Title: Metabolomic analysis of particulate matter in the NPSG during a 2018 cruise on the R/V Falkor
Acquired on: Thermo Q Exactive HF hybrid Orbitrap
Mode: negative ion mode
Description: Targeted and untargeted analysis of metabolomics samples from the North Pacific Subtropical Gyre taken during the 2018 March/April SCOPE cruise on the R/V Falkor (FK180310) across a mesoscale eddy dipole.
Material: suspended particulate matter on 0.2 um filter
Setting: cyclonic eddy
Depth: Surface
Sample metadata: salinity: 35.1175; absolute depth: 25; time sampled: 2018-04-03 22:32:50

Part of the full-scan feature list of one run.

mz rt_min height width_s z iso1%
133.051 16.64 4.1e5 5 - -
107.024 16.64 3.8e5 6 - -
157.051 16.64 3.5e5 17 - -
93.008 16.64 3.0e5 8 - -
124.051 16.64 2.5e5 8 - -
160.051 16.64 2.1e5 17 - -
201.077 16.64 2.0e5 32 - -
111.019 16.64 1.9e5 21 - -
99.019 16.64 1.9e5 6 - -
60.974 16.64 1.9e5 23 - -
164.046 16.64 1.6e5 21 - -
256.947 16.65 1.2e5 25 - -
117.018 16.65 1.0e5 7 - -
146.035 16.68 1.5e5 20 - -
137.940 16.68 8.7e4 19 - -
192.972 16.70 1.2e5 37 - -
289.130 16.70 7.7e4 8 - -
189.078 16.72 3.1e5 15 - -
123.019 16.72 8.7e4 12 - -
89.023 16.73 1.2e5 8 - -
171.138 16.73 1.0e5 10 - -
156.077 16.75 8.0e4 8 - -
90.009 16.76 3.4e5 13 - -
146.071 16.76 2.2e5 35 - -
172.062 16.76 2.2e5 23 - -
116.024 16.76 1.9e5 14 - -
133.040 16.76 1.7e5 13 - -
190.073 16.76 1.4e5 30 - -
135.056 16.76 1.2e5 9 - -
216.089 16.76 1.2e5 7 - -
61.036 16.78 1.9e5 19 - -
60.974 16.78 1.6e5 18 - -
203.093 16.78 1.2e5 7 - -
213.149 16.78 9.7e4 6 - -
60.870 16.79 5.1e5 6 - -
98.024 16.79 4.1e5 20 - -
124.051 16.79 3.4e5 5 - -
138.030 16.79 1.4e5 10 - -
61.008 16.79 1.3e5 16 - -
112.039 16.79 7.4e4 10 - -
